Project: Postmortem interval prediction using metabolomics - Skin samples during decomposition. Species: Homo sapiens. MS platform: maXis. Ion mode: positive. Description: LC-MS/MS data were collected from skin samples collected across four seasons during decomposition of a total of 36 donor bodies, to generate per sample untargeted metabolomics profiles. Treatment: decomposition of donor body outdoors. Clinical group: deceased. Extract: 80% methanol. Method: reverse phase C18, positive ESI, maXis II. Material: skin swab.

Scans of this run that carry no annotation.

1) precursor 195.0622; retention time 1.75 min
intermediate (10-50%) | 140.0596
dominant (>50%) | 150.0414

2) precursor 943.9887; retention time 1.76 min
minor (<10%) | 250.9620, 405.0496, 453.8806, 471.0911, 475.0329, 529.0959, 552.1874, 564.8315, 653.1925, 928.8157
intermediate (10-50%) | 277.0670, 337.0415, 419.1257, 424.4744, 744.0765, 759.4213
dominant (>50%) | 943.9924

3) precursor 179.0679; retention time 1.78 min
intermediate (10-50%) | 95.0530, 163.1354
dominant (>50%) | 179.0662

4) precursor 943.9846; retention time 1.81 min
minor (<10%) | 565.9748, 674.6754, 886.8643
intermediate (10-50%) | 233.0546, 405.0160, 470.9847, 527.1200, 685.1387, 731.4239
dominant (>50%) | 943.9917

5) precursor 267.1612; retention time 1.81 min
intermediate (10-50%) | 96.0932, 139.1121, 193.9856, 221.0267, 231.1448, 248.0784
dominant (>50%) | 97.1019

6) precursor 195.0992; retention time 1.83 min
intermediate (10-50%) | 95.0055, 170.9741, 176.0692
dominant (>50%) | 195.0964

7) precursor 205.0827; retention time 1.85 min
minor (<10%) | 158.0829, 168.1130, 169.0738
intermediate (10-50%) | 105.0280, 187.0995
dominant (>50%) | 205.0806

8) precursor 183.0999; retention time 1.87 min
minor (<10%) | 95.0848, 125.0489, 137.0690, 138.0604, 141.9536, 142.9656, 159.9678, 168.0842
intermediate (10-50%) | 133.0305, 165.0496
dominant (>50%) | 183.0990

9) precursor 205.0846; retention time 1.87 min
minor (<10%) | 147.0299
intermediate (10-50%) | 147.0514, 169.0947, 188.0387
dominant (>50%) | 205.0808

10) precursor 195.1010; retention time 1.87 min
intermediate (10-50%) | 105.0354, 139.0084, 169.0812, 176.1105, 179.1213, 190.9652
dominant (>50%) | 195.1025

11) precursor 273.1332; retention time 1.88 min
intermediate (10-50%) | 171.0417, 209.7797, 215.0440, 229.0899, 233.0769, 240.0932, 269.9477, 271.1100
dominant (>50%) | 131.1224, 203.1097, 213.0756, 215.0860, 216.0443, 216.1019, 232.9982, 241.0819

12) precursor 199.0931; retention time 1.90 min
minor (<10%) | 99.0470, 125.0531, 135.0733, 153.0517, 163.0821, 181.0489, 181.1219, 183.0986
dominant (>50%) | 199.0953

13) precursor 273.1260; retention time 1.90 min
intermediate (10-50%) | 193.0777, 214.0463, 216.0864, 217.1973
dominant (>50%) | 200.0356, 215.0822

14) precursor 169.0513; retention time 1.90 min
intermediate (10-50%) | 108.0686, 109.0269, 123.1614, 153.0887
dominant (>50%) | 133.0632, 141.0550, 141.1180

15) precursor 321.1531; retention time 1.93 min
minor (<10%) | 141.0939, 146.0789, 155.0682, 157.0932, 177.0497, 181.0723, 182.9849, 223.1103, 231.2123, 250.1230, 254.8972, 273.1481, 277.0627, 304.0540, 304.1133, 304.1522, 305.1496, 317.1650, 319.2253
intermediate (10-50%) | 303.0823
dominant (>50%) | 303.1342, 321.1511

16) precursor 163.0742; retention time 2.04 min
dominant (>50%) | 105.0343, 163.0728

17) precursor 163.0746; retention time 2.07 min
minor (<10%) | 106.0364
intermediate (10-50%) | 134.9973, 144.0176
dominant (>50%) | 105.0382, 163.0731

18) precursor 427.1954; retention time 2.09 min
minor (<10%) | 165.0943, 175.0692, 175.1095, 186.1056, 190.0900, 190.1428, 199.0892, 199.1103, 202.1187, 203.1041, 219.1301, 225.0745, 227.0754, 233.0358, 251.0586, 261.1078, 265.0074, 265.0687, 266.1243, 270.1253, 275.0107, 281.1376, 337.1955, 338.0935, 365.1662, 368.1859, 395.1245, 411.1436
intermediate (10-50%) | 109.0477, 180.9688, 185.0983, 187.1113, 194.0889, 247.1255, 248.1298
dominant (>50%) | 265.1413

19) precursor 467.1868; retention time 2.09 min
minor (<10%) | 167.0665, 184.0932, 203.0479, 213.0768, 223.0840, 235.0791, 266.1410, 267.1520, 269.1436, 275.0523, 281.1245, 283.1471, 285.0327, 287.1337, 301.0625, 302.1287, 305.1476, 309.0888, 328.1391, 337.1064, 338.1087, 349.0543, 357.0638, 361.1299, 363.1540, 386.1172, 392.1974, 397.1310, 397.1907, 406.2362, 409.1100, 418.1618, 450.0910
intermediate (10-50%) | 233.0810, 265.1366
dominant (>50%) | 467.1872

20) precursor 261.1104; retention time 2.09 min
minor (<10%) | 105.0396, 127.0723, 143.1096, 146.9943, 184.0710, 185.0777, 235.0472, 247.0682
dominant (>50%) | 261.1083

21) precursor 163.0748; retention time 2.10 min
minor (<10%) | 104.8658, 121.1042
intermediate (10-50%) | 105.0350
dominant (>50%) | 163.0731

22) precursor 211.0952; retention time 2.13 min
intermediate (10-50%) | 85.0529, 95.0497, 96.0404, 105.0116, 149.0244, 150.0682, 151.0340, 151.0602, 165.0854, 166.0863, 167.0488, 181.0850, 183.1048, 193.0907, 193.1605
dominant (>50%) | 105.0316, 149.0614, 211.0940

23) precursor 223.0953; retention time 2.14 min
minor (<10%) | 109.0292, 111.0782, 117.0910, 143.0999, 165.0889, 197.1322, 205.0771, 206.1153, 207.1139, 208.1061
intermediate (10-50%) | 207.1339
dominant (>50%) | 223.0937

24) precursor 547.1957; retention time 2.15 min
minor (<10%) | 106.0276, 139.0767, 149.0535, 157.0603, 185.0783, 196.9067, 223.0955, 233.0145, 235.0990, 243.0574, 253.0698, 253.9819, 257.0602, 307.1145, 311.1148, 311.2595, 335.1856, 336.9939, 337.0124, 338.0607, 339.1248, 340.1152, 343.0953, 349.1287, 360.9675, 365.1277, 369.0466, 371.0773, 417.0729, 425.0646, 509.1522, 521.1284, 545.3515
intermediate (10-50%) | 233.0755, 338.0997
dominant (>50%) | 337.1021

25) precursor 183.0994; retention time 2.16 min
minor (<10%) | 109.0605, 137.0491, 155.0197, 166.0765, 170.0386
intermediate (10-50%) | 95.0688, 110.0333, 147.0803, 153.0400, 165.0918
dominant (>50%) | 183.0972

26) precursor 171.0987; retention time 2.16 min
minor (<10%) | 107.0836, 111.0315, 125.0961, 126.1033, 127.0819, 132.0011, 143.1095, 152.8417, 153.0867, 153.1417, 153.1720
dominant (>50%) | 171.1001

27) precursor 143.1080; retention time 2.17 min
minor (<10%) | 86.0699, 107.0875
intermediate (10-50%) | 83.0868, 97.1000, 115.0721, 115.0872, 123.0868, 125.0616, 131.9752
dominant (>50%) | 143.1064

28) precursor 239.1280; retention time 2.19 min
minor (<10%) | 177.0203, 217.0723
intermediate (10-50%) | 105.0335, 109.1004, 121.0965, 123.1171, 127.0656, 164.0915, 174.1208, 181.0475, 187.1087, 200.0353, 205.0034, 210.0854, 221.1101, 223.0825, 223.1501
dominant (>50%) | 163.0783

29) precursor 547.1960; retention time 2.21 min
minor (<10%) | 133.9680, 145.0572, 147.0455, 149.1024, 185.0690, 185.0900, 211.0581, 227.1206, 228.1196, 234.0765, 236.0845, 251.1325, 257.1276, 267.1204, 307.1585, 331.1179, 337.0093, 339.1056, 345.1310, 349.1217, 365.1287, 366.6570, 367.1275, 368.1384, 385.1105, 386.1402, 403.0899, 452.0315, 503.2727, 514.2145, 526.9756, 535.1373, 545.1544
intermediate (10-50%) | 233.0787, 338.1064
dominant (>50%) | 337.1034

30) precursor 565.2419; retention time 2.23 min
minor (<10%) | 158.9987, 225.0243, 226.0174, 232.9584, 237.0304, 245.0485, 249.0820, 250.9434, 251.0741, 253.1064, 261.0335, 274.0240, 285.1477, 297.1376, 300.0086, 309.0954, 309.1470, 323.1390, 325.0511, 325.1667, 338.0827, 338.1041, 361.0730, 365.0998, 367.1575, 370.1103, 373.0893, 383.1358, 385.1581, 404.0847, 535.1077
intermediate (10-50%) | 252.1284, 337.1033, 365.1386, 366.1422
dominant (>50%) | 251.1234
